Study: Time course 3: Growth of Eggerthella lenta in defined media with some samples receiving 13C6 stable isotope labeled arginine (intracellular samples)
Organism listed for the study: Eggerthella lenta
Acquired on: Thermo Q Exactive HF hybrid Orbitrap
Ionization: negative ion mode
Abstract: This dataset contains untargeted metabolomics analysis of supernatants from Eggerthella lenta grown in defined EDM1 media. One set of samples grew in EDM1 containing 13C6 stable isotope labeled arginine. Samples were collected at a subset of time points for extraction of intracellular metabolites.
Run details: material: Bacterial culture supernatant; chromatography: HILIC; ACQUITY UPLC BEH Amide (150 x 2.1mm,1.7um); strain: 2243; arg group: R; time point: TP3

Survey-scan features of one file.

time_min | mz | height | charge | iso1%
1.08 | 114.020 | 2.3e4 | - | -
1.08 | 223.872 | 2.2e4 | - | -
1.08 | 388.842 | 1.9e4 | - | -
1.08 | 99.045 | 1.6e4 | - | -
1.10 | 227.129 | 3.6e4 | - | -
1.10 | 153.869 | 2.8e4 | - | -
1.11 | 407.169 | 9.8e4 | - | -
1.11 | 423.165 | 9.8e4 | - | -
1.11 | 212.131 | 5.8e4 | - | -
1.11 | 112.041 | 2.4e4 | - | -
1.12 | 66.287 | 1.9e5 | - | -
1.12 | 102.020 | 1.6e5 | - | -
1.12 | 411.079 | 1.4e5 | - | -
1.12 | 96.970 | 1.4e5 | - | -
1.12 | 66.289 | 1.4e5 | - | -
1.12 | 233.890 | 1.2e5 | - | -
1.12 | 87.009 | 1.2e5 | - | -
1.12 | 102.934 | 1.1e5 | - | -
1.12 | 413.079 | 1.0e5 | - | -
1.12 | 148.939 | 8.9e4 | - | -
1.12 | 115.040 | 8.8e4 | - | -
1.12 | 452.082 | 8.8e4 | - | -
1.12 | 353.201 | 8.2e4 | - | -
1.12 | 156.067 | 7.9e4 | - | -
1.12 | 75.009 | 7.5e4 | - | -
1.12 | 279.164 | 6.4e4 | - | -
1.12 | 129.019 | 5.6e4 | - | -
1.12 | 220.814 | 5.5e4 | - | -
1.12 | 365.074 | 4.9e4 | - | -
1.12 | 337.206 | 4.8e4 | - | -
1.12 | 159.086 | 4.6e4 | - | -
1.12 | 73.030 | 4.0e4 | - | -
1.12 | 88.004 | 3.9e4 | - | -
1.12 | 131.071 | 3.7e4 | - | -
1.12 | 110.025 | 3.4e4 | - | -
1.12 | 143.939 | 3.2e4 | - | -
1.12 | 103.040 | 3.0e4 | - | -
1.12 | 200.093 | 2.4e4 | - | -
1.12 | 122.025 | 2.4e4 | - | -
1.12 | 127.015 | 2.3e4 | - | -
1.12 | 95.025 | 2.3e4 | - | -
1.13 | 401.886 | 1.9e5 | - | -
1.13 | 361.873 | 1.4e5 | - | -
1.13 | 210.060 | 1.3e5 | - | -
1.13 | 156.013 | 1.3e5 | - | -
1.13 | 242.913 | 8.3e4 | - | -
1.13 | 213.911 | 8.2e4 | - | -
1.13 | 307.907 | 8.2e4 | - | -
1.13 | 293.005 | 7.6e4 | - | -
1.13 | 281.143 | 7.4e4 | - | -
1.13 | 225.017 | 6.2e4 | - | -
1.13 | 297.925 | 4.7e4 | - | -
1.13 | 210.867 | 4.6e4 | - | -
1.13 | 100.961 | 3.5e4 | - | -
1.13 | 137.024 | 3.3e4 | - | -
1.13 | 165.056 | 3.1e4 | - | -
1.13 | 108.045 | 2.4e4 | - | -
1.14 | 231.885 | 1.9e5 | - | -
1.14 | 398.887 | 1.8e5 | - | -
1.14 | 228.161 | 1.4e5 | - | -
1.14 | 275.824 | 1.2e5 | - | -
1.14 | 351.844 | 1.1e5 | - | -
1.14 | 192.067 | 1.1e5 | - | -
1.14 | 283.856 | 9.5e4 | - | -
1.14 | 186.002 | 5.7e4 | - | -
1.14 | 285.853 | 5.3e4 | - | -
1.14 | 202.998 | 4.9e4 | - | -
1.14 | 150.934 | 4.7e4 | - | -
1.14 | 228.070 | 4.6e4 | - | -
1.14 | 184.008 | 3.9e4 | - | -
1.14 | 133.067 | 3.6e4 | - | -
1.14 | 178.051 | 2.2e4 | - | -
1.15 | 273.827 | 1.1e5 | - | -
1.15 | 224.827 | 7.9e4 | - | -
1.15 | 260.916 | 6.9e4 | - | -
1.15 | 222.830 | 6.8e4 | - | -
1.15 | 277.907 | 4.9e4 | - | -
1.15 | 187.098 | 4.5e4 | - | -
1.15 | 261.893 | 3.8e4 | - | -
1.15 | 272.872 | 3.3e4 | - | -
1.15 | 131.944 | 3.0e4 | - | -
1.15 | 146.046 | 2.5e4 | - | -
1.15 | 80.975 | 2.3e4 | - | -
1.16 | 335.836 | 1.6e5 | - | -
1.16 | 98.025 | 1.6e5 | - | -
1.16 | 197.808 | 1.3e5 | - | -
1.16 | 195.811 | 9.0e4 | - | -
1.16 | 347.890 | 8.5e4 | - | -
1.16 | 259.816 | 7.9e4 | - | -
1.16 | 326.903 | 7.3e4 | - | -
1.16 | 134.047 | 6.3e4 | - | -
1.16 | 199.805 | 6.1e4 | - | -
1.16 | 240.856 | 5.8e4 | - | -
1.16 | 118.023 | 5.6e4 | - | -
1.16 | 300.846 | 5.4e4 | - | -
1.16 | 163.914 | 5.1e4 | - | -
1.16 | 233.882 | 4.9e4 | - | -
1.16 | 99.009 | 4.5e4 | - | -
1.16 | 123.009 | 4.4e4 | - | -
1.16 | 342.897 | 3.7e4 | - | -
